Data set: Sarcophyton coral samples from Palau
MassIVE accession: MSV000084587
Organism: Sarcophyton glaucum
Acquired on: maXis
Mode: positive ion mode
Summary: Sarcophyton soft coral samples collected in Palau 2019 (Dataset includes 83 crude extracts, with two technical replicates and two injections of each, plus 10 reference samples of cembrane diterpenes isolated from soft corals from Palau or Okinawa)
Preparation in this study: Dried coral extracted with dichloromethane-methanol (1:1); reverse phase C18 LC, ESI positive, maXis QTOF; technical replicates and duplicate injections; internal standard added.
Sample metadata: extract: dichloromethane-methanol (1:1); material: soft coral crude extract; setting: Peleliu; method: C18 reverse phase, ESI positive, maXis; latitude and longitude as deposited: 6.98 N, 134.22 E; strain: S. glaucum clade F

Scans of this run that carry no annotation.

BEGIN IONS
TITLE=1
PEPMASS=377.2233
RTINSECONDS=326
145.074 277
159.093 263
183.093 414
185.110 318
197.111 446
239.161 999
257.173 738
267.156 340
285.171 358
299.187 277
END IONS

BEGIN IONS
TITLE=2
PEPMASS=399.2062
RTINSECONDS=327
151.050 13
339.183 8
397.192 12
399.206 999
END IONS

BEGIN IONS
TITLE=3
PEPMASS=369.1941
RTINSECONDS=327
105.037 34
121.070 16
131.059 44
133.074 21
147.088 18
203.084 19
226.085 34
331.251 16
331.947 19
369.195 999
END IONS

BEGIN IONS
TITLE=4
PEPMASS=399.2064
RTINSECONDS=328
121.070 6
133.072 8
133.939 7
151.050 20
267.158 8
329.182 7
339.185 8
381.185 7
397.188 24
399.206 999
END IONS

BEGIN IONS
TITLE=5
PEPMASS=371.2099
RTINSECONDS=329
105.037 89
109.068 53
121.036 45
157.075 33
159.090 48
169.078 40
203.086 34
253.179 64
369.192 178
371.210 999
END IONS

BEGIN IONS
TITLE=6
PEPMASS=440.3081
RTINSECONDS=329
98.951 144
136.046 157
150.064 101
220.147 148
299.279 68
374.294 999
375.296 292
376.305 87
438.294 577
440.307 114
END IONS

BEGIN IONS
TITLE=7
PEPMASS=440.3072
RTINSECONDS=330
98.951 113
136.045 130
150.063 88
220.147 191
266.267 177
360.278 70
374.294 999
375.297 222
376.307 55
438.295 553
END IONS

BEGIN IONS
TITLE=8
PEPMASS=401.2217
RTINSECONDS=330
131.057 87
147.054 74
149.069 81
169.078 68
183.095 100
239.162 97
267.161 99
295.159 117
399.206 999
401.221 541
END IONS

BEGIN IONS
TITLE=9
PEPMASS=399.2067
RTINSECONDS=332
121.071 8
147.088 7
151.049 13
179.079 6
189.141 7
339.182 14
340.177 6
375.170 6
397.190 45
399.206 999
END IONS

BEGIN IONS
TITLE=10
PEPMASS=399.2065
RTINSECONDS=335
217.079 11
226.085 16
396.700 6
399.206 999
END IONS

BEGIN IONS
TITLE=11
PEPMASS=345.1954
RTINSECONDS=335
143.058 815
145.074 618
149.070 999
169.077 628
183.094 674
185.110 767
197.111 764
239.161 977
257.173 771
285.171 620
END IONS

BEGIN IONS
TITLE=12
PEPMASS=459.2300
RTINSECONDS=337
151.049 20
399.207 403
400.210 112
401.214 17
459.230 999
END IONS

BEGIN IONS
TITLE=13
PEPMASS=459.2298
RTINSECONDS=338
399.206 474
400.210 128
401.212 18
457.214 17
459.230 999
END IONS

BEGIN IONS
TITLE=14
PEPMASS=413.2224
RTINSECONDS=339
157.075 147
159.091 121
169.078 104
197.110 111
211.128 117
348.279 120
353.198 651
354.202 112
397.339 142
413.222 999
END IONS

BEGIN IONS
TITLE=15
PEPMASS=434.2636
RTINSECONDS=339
145.074 159
157.075 160
239.162 193
253.179 193
298.201 206
370.263 240
399.205 230
431.233 999
432.239 590
434.263 685
END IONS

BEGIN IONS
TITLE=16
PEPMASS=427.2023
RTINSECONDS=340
143.061 38
157.077 41
203.083 40
239.162 40
367.178 975
368.181 245
369.194 165
371.212 47
385.189 47
427.202 999
END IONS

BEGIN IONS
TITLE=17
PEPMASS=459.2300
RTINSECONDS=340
151.049 34
235.045 23
271.071 27
399.206 617
400.209 170
403.173 32
419.168 26
456.306 28
457.212 126
459.230 999
END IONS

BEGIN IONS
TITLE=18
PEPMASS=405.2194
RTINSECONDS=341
157.076 492
169.077 638
183.094 740
197.112 490
239.161 999
267.160 712
285.170 559
295.156 665
313.167 493
359.180 695
END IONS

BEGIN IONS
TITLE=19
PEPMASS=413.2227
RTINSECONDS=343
131.057 38
145.074 48
155.059 43
159.091 37
169.076 45
183.094 48
197.112 44
353.199 429
354.202 85
413.223 999
END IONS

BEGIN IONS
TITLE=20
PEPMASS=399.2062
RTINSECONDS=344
217.078 5
399.206 999
END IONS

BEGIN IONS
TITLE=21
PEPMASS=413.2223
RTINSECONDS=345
131.056 136
145.075 158
149.070 165
183.094 179
197.112 180
239.162 241
267.158 176
295.156 201
353.198 475
413.222 999
END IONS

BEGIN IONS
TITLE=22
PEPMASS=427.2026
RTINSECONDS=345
211.129 38
212.099 52
239.160 46
267.159 58
295.156 40
367.178 909
368.185 166
369.191 72
371.211 232
427.202 999
END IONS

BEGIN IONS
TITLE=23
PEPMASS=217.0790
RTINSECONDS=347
70.942 311
91.021 304
129.041 298
131.056 327
145.074 348
149.069 276
173.070 301
208.074 378
210.070 352
217.079 999
END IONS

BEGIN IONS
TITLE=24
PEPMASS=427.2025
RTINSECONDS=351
119.055 28
143.060 28
203.085 35
239.163 31
267.161 26
367.179 936
368.183 203
369.192 54
385.187 37
427.203 999
END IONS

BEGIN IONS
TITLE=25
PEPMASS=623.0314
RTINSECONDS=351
393.962 149
413.970 108
415.965 87
455.982 140
475.988 170
477.985 301
540.004 843
541.005 93
558.015 250
623.032 999
END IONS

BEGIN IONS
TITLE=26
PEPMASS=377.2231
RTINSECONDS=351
149.070 656
169.076 405
183.094 395
185.110 493
197.111 589
239.162 861
257.174 999
267.159 544
285.171 811
313.168 408
END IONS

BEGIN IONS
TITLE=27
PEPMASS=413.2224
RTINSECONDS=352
105.038 55
131.057 64
143.058 40
145.073 53
159.092 49
197.111 52
211.127 44
353.198 533
354.202 113
413.222 999
END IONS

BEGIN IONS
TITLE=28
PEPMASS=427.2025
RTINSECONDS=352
169.075 23
203.085 27
239.163 35
267.156 28
295.155 23
367.178 915
368.182 224
369.189 51
385.190 34
427.202 999
END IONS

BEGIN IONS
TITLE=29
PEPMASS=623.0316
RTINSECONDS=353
393.962 173
413.969 103
415.965 96
455.982 149
475.989 168
477.985 296
540.003 806
541.007 98
558.015 261
623.031 999
END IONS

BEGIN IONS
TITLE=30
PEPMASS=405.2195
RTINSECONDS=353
155.059 430
169.077 470
183.094 612
185.111 489
197.110 393
239.162 999
267.159 527
285.169 613
295.156 626
313.168 470
END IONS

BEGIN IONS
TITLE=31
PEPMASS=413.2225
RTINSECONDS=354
119.055 70
133.073 72
145.074 85
157.076 81
171.093 58
183.093 61
197.110 61
353.198 640
354.202 104
413.223 999
END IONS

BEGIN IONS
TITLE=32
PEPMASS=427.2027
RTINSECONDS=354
183.096 29
197.111 27
211.076 25
239.162 25
267.159 28
367.179 929
368.183 206
369.186 26
385.191 27
427.202 999
END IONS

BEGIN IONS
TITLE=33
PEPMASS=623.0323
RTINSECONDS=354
331.942 95
393.963 197
413.971 120
415.967 100
455.982 137
475.988 165
477.985 307
540.004 804
558.016 243
623.032 999
END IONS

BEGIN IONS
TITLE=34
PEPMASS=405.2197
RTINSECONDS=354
145.074 441
155.059 392
183.094 583
197.111 580
239.161 999
257.175 416
267.159 590
285.168 463
295.156 650
313.167 425
END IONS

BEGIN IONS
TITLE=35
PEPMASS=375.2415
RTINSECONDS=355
143.059 277
149.069 514
183.096 528
185.110 474
197.111 385
239.161 740
257.174 659
267.159 433
285.169 473
375.241 999
END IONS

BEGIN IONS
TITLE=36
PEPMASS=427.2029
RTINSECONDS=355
145.075 32
147.089 24
157.076 31
187.053 29
203.082 40
239.161 23
367.179 932
368.183 209
369.188 42
427.202 999
END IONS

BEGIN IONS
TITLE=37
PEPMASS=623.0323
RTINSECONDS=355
393.961 144
413.970 96
415.963 88
455.983 152
475.988 158
477.983 273
540.004 758
541.008 88
558.015 253
623.032 999
END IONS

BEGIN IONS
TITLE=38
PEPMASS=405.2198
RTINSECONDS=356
131.058 383
145.075 492
149.069 366
157.076 388
183.094 502
197.111 385
239.161 999
267.158 583
285.169 421
295.154 721
END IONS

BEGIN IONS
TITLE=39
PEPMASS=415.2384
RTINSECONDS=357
145.073 26
159.092 29
183.093 42
267.157 29
353.198 271
354.202 62
355.214 573
356.217 146
413.222 192
415.238 999
END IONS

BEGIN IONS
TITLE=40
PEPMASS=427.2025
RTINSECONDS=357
203.086 46
239.159 38
267.160 41
295.158 33
367.179 999
368.183 224
369.193 91
371.179 26
385.192 38
427.204 959
END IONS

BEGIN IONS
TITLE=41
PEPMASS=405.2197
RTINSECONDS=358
131.057 623
133.070 418
145.075 588
183.093 774
197.111 405
239.161 999
267.159 838
285.169 574
295.154 711
313.167 739
END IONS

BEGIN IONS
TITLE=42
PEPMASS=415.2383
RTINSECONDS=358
119.055 47
133.074 47
144.055 53
183.096 48
239.159 76
353.197 264
355.214 625
356.217 161
413.221 220
415.238 999
END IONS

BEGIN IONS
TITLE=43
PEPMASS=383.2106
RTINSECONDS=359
107.054 106
131.058 87
133.073 96
145.074 90
147.090 107
159.093 91
323.187 956
324.191 148
341.200 73
383.211 999
END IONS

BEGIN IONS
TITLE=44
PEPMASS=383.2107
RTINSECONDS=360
105.039 124
107.053 143
119.055 157
145.075 134
147.089 128
289.134 143
307.147 130
323.186 838
324.190 192
383.209 999
END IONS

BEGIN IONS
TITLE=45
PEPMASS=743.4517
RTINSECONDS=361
184.050 443
323.186 302
367.177 187
383.210 999
384.214 285
411.206 109
413.219 115
427.202 905
428.206 144
429.218 163
END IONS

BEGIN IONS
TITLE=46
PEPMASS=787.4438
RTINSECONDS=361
367.179 243
368.185 64
385.190 113
399.205 49
427.203 999
428.205 238
429.216 212
430.225 47
729.400 71
730.399 45
END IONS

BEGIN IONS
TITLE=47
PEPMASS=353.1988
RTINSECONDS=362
133.075 48
135.056 81
143.056 53
152.037 74
155.000 362
156.995 55
181.076 64
199.123 71
242.088 68
353.200 999
END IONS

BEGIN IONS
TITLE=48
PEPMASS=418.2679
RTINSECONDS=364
150.062 93
218.132 260
319.136 75
343.186 79
354.266 724
355.272 121
356.212 61
415.238 108
416.255 67
418.269 999
END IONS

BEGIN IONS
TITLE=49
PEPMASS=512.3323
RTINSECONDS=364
75.007 228
85.066 185
88.004 483
98.951 925
106.017 298
154.984 999
172.998 591
185.995 257
327.313 565
425.297 406
END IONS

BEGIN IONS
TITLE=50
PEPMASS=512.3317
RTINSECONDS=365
75.006 180
85.065 233
88.004 432
98.951 999
106.018 435
154.985 861
172.997 415
185.993 143
327.314 368
425.296 299
END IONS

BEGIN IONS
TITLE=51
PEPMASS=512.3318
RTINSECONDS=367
75.007 322
85.065 203
88.004 461
98.951 999
106.017 377
154.984 700
172.997 491
185.994 215
327.313 315
425.296 354
END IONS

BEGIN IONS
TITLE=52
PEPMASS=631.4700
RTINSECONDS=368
104.075 51
325.204 131
327.217 999
328.221 294
329.230 40
345.226 29
544.316 69
545.324 29
572.273 20
END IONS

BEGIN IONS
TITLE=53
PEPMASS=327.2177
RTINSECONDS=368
105.039 92
119.054 77
133.073 130
143.059 149
173.073 111
185.110 103
197.111 93
253.179 79
325.202 74
327.218 999
END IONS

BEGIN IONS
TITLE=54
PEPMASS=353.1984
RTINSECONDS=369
91.023 55
105.038 51
107.053 69
109.068 73
110.072 52
131.055 101
145.075 105
161.071 60
173.109 75
353.198 999
END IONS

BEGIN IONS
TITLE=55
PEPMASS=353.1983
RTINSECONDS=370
119.056 53
131.056 64
135.088 47
143.058 37
149.070 62
183.095 43
203.079 71
351.142 32
351.178 42
353.197 999
END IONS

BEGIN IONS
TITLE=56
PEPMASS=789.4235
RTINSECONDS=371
353.200 89
367.179 122
385.190 159
427.201 235
428.204 65
455.233 43
729.399 201
730.400 75
731.403 49
789.422 999
END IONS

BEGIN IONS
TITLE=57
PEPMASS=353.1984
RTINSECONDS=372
81.035 104
95.052 85
123.050 96
133.074 141
145.073 91
165.068 104
179.119 132
180.122 186
324.313 82
353.198 999
END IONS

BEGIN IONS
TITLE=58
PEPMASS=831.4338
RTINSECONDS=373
367.179 346
368.182 66
427.203 295
428.204 73
711.389 236
712.393 140
771.412 392
772.418 195
773.418 48
831.434 999
END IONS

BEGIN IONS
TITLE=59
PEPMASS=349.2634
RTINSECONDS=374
93.036 88
107.054 91
109.033 148
121.071 93
123.051 999
151.086 153
179.120 805
293.197 770
294.201 192
349.263 799
END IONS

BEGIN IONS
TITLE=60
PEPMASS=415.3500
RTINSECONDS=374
119.056 30
145.075 34
147.089 22
157.074 21
175.124 21
353.198 101
354.202 25
355.211 28
397.337 37
413.223 999
END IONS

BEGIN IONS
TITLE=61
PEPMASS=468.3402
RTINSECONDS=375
75.007 187
98.951 999
141.998 176
154.985 481
172.997 430
294.302 745
295.304 206
312.314 235
327.315 365
425.295 463
END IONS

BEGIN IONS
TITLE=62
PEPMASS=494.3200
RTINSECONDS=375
143.044 401
151.960 49
322.298 214
353.295 999
354.299 188
368.312 101
447.278 83
448.283 414
449.287 209
491.323 47
END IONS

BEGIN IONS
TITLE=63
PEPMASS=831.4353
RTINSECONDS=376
367.180 320
368.182 43
427.203 999
428.205 253
482.324 43
711.381 64
712.398 48
771.410 113
772.435 44
831.430 322
END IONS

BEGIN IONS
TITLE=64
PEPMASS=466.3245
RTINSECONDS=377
151.049 40
154.984 47
294.302 999
295.305 248
296.308 23
312.313 253
313.317 57
392.284 72
448.312 65
466.324 101
END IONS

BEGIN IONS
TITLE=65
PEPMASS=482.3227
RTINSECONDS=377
354.328 88
355.330 109
358.298 362
359.303 95
418.322 232
419.326 72
422.299 999
423.302 262
424.298 58
482.322 582
END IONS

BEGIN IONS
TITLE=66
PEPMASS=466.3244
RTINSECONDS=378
84.045 23
151.049 90
154.985 69
294.302 999
295.305 264
312.314 235
313.317 61
392.285 60
448.311 55
466.324 83
END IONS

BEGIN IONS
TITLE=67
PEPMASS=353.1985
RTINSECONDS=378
107.054 42
149.070 28
158.910 20
162.900 24
163.051 18
165.064 24
191.041 16
336.313 42
351.193 16
353.197 999
END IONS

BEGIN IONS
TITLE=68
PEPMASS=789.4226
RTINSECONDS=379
184.051 97
367.180 96
385.191 184
399.204 137
427.203 390
428.209 80
729.404 420
730.403 214
731.411 82
789.422 999
END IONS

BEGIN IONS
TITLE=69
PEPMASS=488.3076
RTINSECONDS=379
120.935 176
151.048 88
176.969 427
426.290 414
427.294 130
445.262 999
446.269 359
447.276 354
486.316 367
488.314 170
END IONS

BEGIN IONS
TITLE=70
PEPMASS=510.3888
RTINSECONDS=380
86.061 111
104.075 999
105.078 63
124.970 231
166.039 35
184.051 791
185.054 55
510.388 679
END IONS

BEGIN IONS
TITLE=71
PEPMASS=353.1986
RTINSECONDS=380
93.037 47
105.038 92
109.069 34
121.069 49
131.059 50
162.109 27
203.089 43
207.097 27
315.151 114
353.198 999
END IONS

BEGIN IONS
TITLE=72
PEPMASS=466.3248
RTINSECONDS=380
151.049 345
152.053 40
154.985 56
168.076 61
294.302 999
295.305 227
312.315 275
313.315 56
404.309 42
466.324 93
END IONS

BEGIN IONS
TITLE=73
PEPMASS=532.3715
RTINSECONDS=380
86.061 39
104.074 216
140.040 54
146.955 44
184.051 49
473.296 999
474.298 257
475.300 40
532.372 164
END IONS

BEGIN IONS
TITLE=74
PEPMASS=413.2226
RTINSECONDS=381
105.038 12
107.053 20
119.055 10
131.056 10
145.074 21
147.090 10
159.091 16
353.198 141
354.202 26
413.223 999
END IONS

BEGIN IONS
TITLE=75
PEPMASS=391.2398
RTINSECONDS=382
107.054 662
119.056 601
121.071 618
131.057 828
133.072 609
143.058 771
145.075 999
159.092 732
197.112 910
253.177 604
END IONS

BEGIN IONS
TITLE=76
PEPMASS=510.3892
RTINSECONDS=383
86.061 109
102.059 45
104.075 999
105.077 55
124.971 230
166.038 31
184.050 933
185.054 63
454.292 33
510.388 693
END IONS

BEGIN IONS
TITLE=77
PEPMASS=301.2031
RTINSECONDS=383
93.036 689
105.037 999
107.053 764
119.056 829
133.073 795
143.058 871
145.075 908
147.091 861
157.075 848
159.092 911
END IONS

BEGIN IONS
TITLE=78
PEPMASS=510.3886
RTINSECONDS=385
86.061 92
98.952 51
102.059 81
104.074 999
105.078 50
124.970 212
184.051 850
185.053 37
508.370 41
510.389 610
END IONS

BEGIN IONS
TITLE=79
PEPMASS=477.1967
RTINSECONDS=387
239.163 234
267.159 242
285.168 211
295.158 142
299.189 369
381.195 999
382.198 313
441.218 875
442.222 215
475.309 394
END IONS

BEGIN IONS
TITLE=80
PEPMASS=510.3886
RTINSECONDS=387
86.062 155
104.074 999
105.077 71
124.970 255
166.036 83
184.050 997
185.054 85
417.188 57
508.372 212
510.388 696
END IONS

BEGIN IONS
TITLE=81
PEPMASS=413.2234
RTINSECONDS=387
95.051 70
165.066 71
169.077 51
197.111 73
199.125 58
253.180 53
353.197 550
354.199 87
355.211 134
413.222 999
END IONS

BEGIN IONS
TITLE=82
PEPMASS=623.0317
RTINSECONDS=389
393.963 140
413.970 103
415.966 96
455.982 146
475.989 156
477.985 286
540.004 796
541.003 96
558.014 245
623.032 999
END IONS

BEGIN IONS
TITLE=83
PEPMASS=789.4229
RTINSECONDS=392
367.178 45
385.190 129
386.194 35
427.203 59
471.324 20
685.410 17
729.400 187
730.404 91
731.407 25
789.422 999
END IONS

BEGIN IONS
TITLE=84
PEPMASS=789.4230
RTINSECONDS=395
367.179 60
385.191 125
386.196 47
427.204 106
428.207 35
471.326 27
729.400 202
730.406 111
731.404 40
789.423 999
END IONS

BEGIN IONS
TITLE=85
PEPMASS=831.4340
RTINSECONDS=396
367.178 98
368.183 32
427.203 121
428.206 35
711.390 141
712.392 54
771.412 273
772.417 131
773.417 31
831.433 999
END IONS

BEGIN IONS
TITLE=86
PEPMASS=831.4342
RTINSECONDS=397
367.179 142
368.183 32
427.203 125
428.208 40
711.389 185
712.394 90
771.412 319
772.415 174
773.418 50
831.434 999
END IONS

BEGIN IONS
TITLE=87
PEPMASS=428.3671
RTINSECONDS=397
84.993 672
85.997 32
123.087 16
144.075 118
267.252 44
367.179 112
368.180 31
369.290 207
370.296 35
428.367 999
END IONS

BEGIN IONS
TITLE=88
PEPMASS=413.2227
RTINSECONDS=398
145.076 26
157.077 20
169.077 21
253.176 21
353.198 999
354.202 221
355.212 133
357.167 22
389.189 20
413.223 440
END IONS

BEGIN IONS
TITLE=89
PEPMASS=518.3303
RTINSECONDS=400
352.206 999
352.708 519
353.209 124
357.164 39
361.211 80
361.713 39
371.180 67
375.176 42
389.192 186
390.196 46
END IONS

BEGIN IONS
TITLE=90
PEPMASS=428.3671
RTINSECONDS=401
84.993 864
85.996 44
109.069 21
144.075 112
267.253 56
367.180 114
368.182 32
369.290 189
370.296 37
428.367 999
END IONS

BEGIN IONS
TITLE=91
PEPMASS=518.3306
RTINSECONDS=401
104.075 604
181.002 161
184.051 519
240.082 262
284.139 146
352.206 999
352.708 533
353.209 183
361.210 155
389.192 198
END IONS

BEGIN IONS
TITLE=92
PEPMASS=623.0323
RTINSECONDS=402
393.962 157
413.971 110
415.967 101
455.982 143
475.989 159
477.985 278
540.004 786
541.006 95
558.014 260
623.032 999
END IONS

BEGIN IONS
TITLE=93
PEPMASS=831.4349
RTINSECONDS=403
355.214 49
367.179 120
427.202 196
428.207 57
711.390 114
712.394 62
771.412 264
772.416 152
773.426 29
831.433 999
END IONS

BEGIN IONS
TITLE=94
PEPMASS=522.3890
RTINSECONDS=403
86.062 113
104.075 726
105.077 65
124.971 330
181.003 285
184.051 999
185.053 86
240.082 389
519.260 122
522.389 810
END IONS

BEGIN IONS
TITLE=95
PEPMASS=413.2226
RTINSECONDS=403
131.057 29
133.074 24
145.075 30
157.077 21
197.112 30
299.186 22
353.199 768
354.203 152
355.211 42
413.223 999
END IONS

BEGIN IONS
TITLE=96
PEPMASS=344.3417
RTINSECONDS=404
74.023 999
107.055 105
119.054 77
133.072 107
135.053 92
145.073 163
171.094 100
239.161 80
342.169 141
344.342 876
END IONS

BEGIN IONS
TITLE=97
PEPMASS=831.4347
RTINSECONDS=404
367.179 71
368.183 22
427.203 72
428.206 23
711.389 139
712.393 70
771.412 256
772.415 138
773.415 28
831.434 999
END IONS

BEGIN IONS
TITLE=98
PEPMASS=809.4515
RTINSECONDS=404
239.162 217
267.159 295
285.171 322
295.156 479
313.168 999
314.171 227
345.195 198
579.345 258
589.330 177
607.341 243
END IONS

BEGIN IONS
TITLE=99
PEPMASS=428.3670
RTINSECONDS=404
84.993 999
144.076 169
173.072 47
203.088 52
367.178 978
368.182 283
369.189 78
369.292 170
385.191 45
428.368 967
END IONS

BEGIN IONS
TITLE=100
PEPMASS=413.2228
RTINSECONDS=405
145.075 29
159.091 26
169.076 26
171.093 30
183.094 25
197.112 39
253.178 27
353.198 733
354.202 148
413.222 999
END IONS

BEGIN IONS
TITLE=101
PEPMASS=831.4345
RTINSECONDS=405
367.179 88
368.181 21
427.203 85
428.207 25
711.389 175
712.394 70
771.412 273
772.415 145
773.418 36
831.434 999
END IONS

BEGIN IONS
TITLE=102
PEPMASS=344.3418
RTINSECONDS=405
74.022 694
85.066 72
92.036 61
131.056 58
133.075 55
145.073 48
159.093 45
183.097 47
342.169 43
344.342 999
END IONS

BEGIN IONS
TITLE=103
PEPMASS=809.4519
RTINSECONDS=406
239.162 253
267.159 334
285.171 330
295.156 526
313.167 999
314.171 250
345.196 198
561.334 175
579.345 251
607.341 245
END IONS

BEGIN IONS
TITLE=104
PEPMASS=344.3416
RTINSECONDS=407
74.023 708
85.067 80
92.035 80
107.053 84
149.069 64
173.111 51
177.141 65
185.114 68
326.329 66
344.341 999
END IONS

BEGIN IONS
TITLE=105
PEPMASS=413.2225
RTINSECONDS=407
145.074 22
169.076 20
171.094 21
183.094 22
197.109 21
253.177 28
353.198 941
354.202 203
355.207 38
413.222 999
END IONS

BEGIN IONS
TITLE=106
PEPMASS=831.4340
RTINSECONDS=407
367.178 115
368.181 51
426.295 167
427.203 314
428.208 95
711.389 139
712.396 73
771.412 316
772.414 191
831.433 999
END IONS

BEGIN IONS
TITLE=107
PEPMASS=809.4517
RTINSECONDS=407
184.052 251
239.162 359
267.157 279
285.170 537
295.155 432
313.168 999
314.171 225
331.181 263
373.192 274
579.345 289
END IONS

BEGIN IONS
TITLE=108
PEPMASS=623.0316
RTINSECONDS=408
393.963 177
413.969 112
415.964 126
455.982 155
475.988 168
477.985 288
540.003 857
541.005 96
558.015 263
623.031 999
END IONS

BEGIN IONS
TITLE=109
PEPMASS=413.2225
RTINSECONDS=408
143.059 28
169.077 24
183.095 22
197.112 25
211.128 21
253.178 29
353.198 955
354.201 203
355.208 29
413.223 999
END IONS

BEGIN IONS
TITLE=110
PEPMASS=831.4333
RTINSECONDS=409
367.178 78
426.297 50
427.204 142
428.206 38
711.390 101
712.393 45
771.411 230
772.415 121
773.419 34
831.434 999
END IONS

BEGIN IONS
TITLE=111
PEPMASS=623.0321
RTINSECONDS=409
393.962 148
413.970 103
415.965 122
455.982 133
475.989 157
477.985 287
540.003 801
541.006 90
558.014 255
623.032 999
END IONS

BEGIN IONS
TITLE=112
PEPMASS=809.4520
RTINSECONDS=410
267.157 295
285.170 322
295.156 437
313.168 999
579.345 463
597.354 315
607.340 364
639.368 672
640.371 345
657.379 439
END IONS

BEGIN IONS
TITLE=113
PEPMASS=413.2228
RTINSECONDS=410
133.074 42
159.092 38
183.093 57
187.089 45
197.110 41
253.179 56
353.198 999
354.201 109
355.203 46
413.222 958
END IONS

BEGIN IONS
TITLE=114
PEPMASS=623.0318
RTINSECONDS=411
331.942 95
393.964 178
413.970 128
455.983 156
475.990 181
477.984 293
540.004 854
541.006 90
558.015 254
623.032 999
END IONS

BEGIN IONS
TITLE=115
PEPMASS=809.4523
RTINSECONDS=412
184.051 422
239.160 317
267.158 317
285.170 450
295.155 568
313.168 999
331.178 292
579.342 272
607.344 287
639.365 335
END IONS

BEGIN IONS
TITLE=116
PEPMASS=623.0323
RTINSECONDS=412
393.962 188
413.971 121
415.966 112
455.982 157
475.990 183
477.985 345
540.004 844
541.007 105
558.014 307
623.031 999
END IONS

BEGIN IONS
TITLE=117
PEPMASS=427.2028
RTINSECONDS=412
84.993 50
145.075 47
183.093 35
187.049 45
203.086 38
267.161 36
367.178 999
368.183 225
369.189 43
427.202 955
END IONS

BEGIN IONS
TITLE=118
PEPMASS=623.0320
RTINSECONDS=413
393.963 197
413.970 136
415.966 121
455.982 161
475.989 166
477.984 304
540.003 818
541.006 97
558.013 251
623.032 999
END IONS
